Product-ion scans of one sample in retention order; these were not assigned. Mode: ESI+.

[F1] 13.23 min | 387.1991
+++, 30-100%: 387.197 385.260
++, 10-30%: 341.197 385.189 137.057 123.044 123.078 192.094 138.097
+, 0-10%: 89.058 133.085 324.121 132.096 80.946 198.013 302.182 371.223 328.183 349.071 197.077 215.173 283.140

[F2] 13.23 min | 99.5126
+++, 30-100%: 97.008 88.007 89.002

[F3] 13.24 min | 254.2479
+++, 30-100%: 254.244
++, 10-30%: 125.098 87.056 114.970 252.235
+, 0-10%: 141.089 179.143 212.239 180.098 197.083 213.242 135.117 175.997 173.108 196.866 220.762 179.070 80.947

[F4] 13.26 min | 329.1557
+++, 30-100%: 329.157 162.905
++, 10-30%: 159.919 80.947 281.899 263.890 169.145 176.016 283.151 312.088 284.807 327.372 282.279 262.031 304.822 327.216 207.129 270.131
+, 0-10%: 164.080 255.125 283.898 311.276

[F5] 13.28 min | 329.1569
+++, 30-100%: 329.157
++, 10-30%: 314.101 327.217 307.197 295.684 253.912 177.000 207.120 244.075 110.084 173.042 271.113 262.899 306.904
+, 0-10%: 255.919 101.068 283.906 79.056 221.863 283.144 301.151 238.869

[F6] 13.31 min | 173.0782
+++, 30-100%: 173.078
++, 10-30%: 151.940
+, 0-10%: 116.972 109.063 131.927

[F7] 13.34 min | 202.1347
+++, 30-100%: 120.056 197.993
++, 10-30%: 179.985 202.137 195.991 177.981 87.032 122.053
+, 0-10%: 125.972 155.971 147.142 133.980

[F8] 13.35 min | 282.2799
+++, 30-100%: 282.282 80.947
++, 10-30%: 240.271 261.900 256.891 240.248 265.085 149.130 175.141 83.087 240.202 235.918 237.144
+, 0-10%: 209.078 258.958 236.167 193.084 259.906 264.732 265.143 237.096

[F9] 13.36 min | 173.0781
+++, 30-100%: 173.078
++, 10-30%: 151.940
+, 0-10%: 133.991 130.061 131.930 155.060 149.939 145.042 106.948

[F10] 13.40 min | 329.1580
+++, 30-100%: 329.161
++, 10-30%: 314.086 220.938 303.937 117.865 150.957 327.135 327.240 327.206 123.042 218.886 263.883
+, 0-10%: 281.897 222.862 250.099 116.968 283.898 150.073 221.861 271.115 283.146 302.819

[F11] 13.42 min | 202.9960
+++, 30-100%: 120.056
++, 10-30%: 179.981 122.050 110.870 197.988 162.913
+, 0-10%: 135.989 196.974 200.968 114.085 145.969 81.067 135.894 161.090 147.141 162.895 199.983 129.120 186.077 161.967 133.974

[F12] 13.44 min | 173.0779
+++, 30-100%: 173.078
++, 10-30%: 168.959 87.045 169.957
+, 0-10%: 153.979 92.902 133.926 149.942 130.055 133.947

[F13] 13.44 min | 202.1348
+++, 30-100%: 120.056 202.135
++, 10-30%: 197.992 86.022 131.051 133.963
+, 0-10%: 138.091 122.054 179.975 147.140 185.116 117.979 121.058 156.978

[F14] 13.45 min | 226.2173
+++, 30-100%: 226.216
++, 10-30%: 161.970 184.204 184.985 117.978 203.004 143.117 171.155 111.115
+, 0-10%: 204.991 135.997 139.989 181.979 208.038 140.995 173.135 184.949 157.979 179.981 131.975 158.962

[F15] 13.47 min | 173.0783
+++, 30-100%: 173.078
++, 10-30%: 133.930 151.940 149.940 136.154 109.100
+, 0-10%: 131.931 167.956 103.063

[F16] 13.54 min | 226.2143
+++, 30-100%: 226.217 143.961 179.983
++, 10-30%: 117.981 184.206 184.988 161.973 140.993 100.077 204.988
+, 0-10%: 90.976 123.965 80.947 143.117 125.096 141.980 135.969 186.981 167.176 119.976 179.942 202.995

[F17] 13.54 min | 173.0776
+++, 30-100%: 173.080
++, 10-30%: 151.942 131.926
+, 0-10%: 133.922 113.099

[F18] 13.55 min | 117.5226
+++, 30-100%: 76.933 75.943 91.939

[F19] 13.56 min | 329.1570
+++, 30-100%: 329.157
++, 10-30%: 327.214 263.887 327.181 283.149
+, 0-10%: 281.887 171.016 232.865 253.907 262.894 281.983 150.962 248.005 90.976 237.150 137.057 213.870 304.916 305.966 183.066 253.925 232.890

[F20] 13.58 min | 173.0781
+++, 30-100%: 173.079
++, 10-30%: 90.905 149.940 156.114
+, 0-10%: 167.949

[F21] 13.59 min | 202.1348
+++, 30-100%: 120.056 202.138 179.978
++, 10-30%: 133.972 197.987 178.958 80.949 129.127 143.971
+, 0-10%: 126.011 177.938 133.949 161.967 114.089 127.040 162.910

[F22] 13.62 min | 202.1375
+++, 30-100%: 202.136 120.057
++, 10-30%: 179.980 133.972 157.989
+, 0-10%: 195.990 177.978 129.128 121.053 127.974 174.049 178.896 156.986 167.981 82.947 182.958 147.063 142.083 145.982 196.971 152.987 197.987

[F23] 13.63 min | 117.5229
+++, 30-100%: 76.934 103.954 76.039 101.937

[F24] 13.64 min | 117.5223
+++, 30-100%: 116.972 117.978
++, 10-30%: 117.108
+, 0-10%: 117.959 117.027

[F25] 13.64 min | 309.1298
+++, 30-100%: 309.133 274.089 270.282
++, 10-30%: 292.098 126.127 111.114 270.224 145.007 222.953 131.107 111.041 121.031
+, 0-10%: 80.949 193.202 248.124 221.072 263.917 280.006 307.256 135.029 140.907 179.029

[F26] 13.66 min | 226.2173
+++, 30-100%: 226.215
++, 10-30%: 161.969 184.985 202.995 186.979 179.980 117.978
+, 0-10%: 139.992 145.958 207.183 135.090 156.979 184.204 135.981 201.976 116.971 119.975 125.129 114.951 141.985 115.100 139.073

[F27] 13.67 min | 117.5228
+++, 30-100%: 116.971
++, 10-30%: 117.112 117.978 117.957

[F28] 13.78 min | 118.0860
+++, 30-100%: 118.087
+, 0-10%: 74.938

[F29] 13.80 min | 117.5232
+++, 30-100%: 76.933 88.909

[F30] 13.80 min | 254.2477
+++, 30-100%: 254.247
++, 10-30%: 172.095 213.237 111.117
+, 0-10%: 195.212 165.090 179.141 196.872 163.063 193.092 252.228 167.094 212.241 217.071

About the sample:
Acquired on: maXis
Run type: blank
Data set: CalTech murine model autism study
Repository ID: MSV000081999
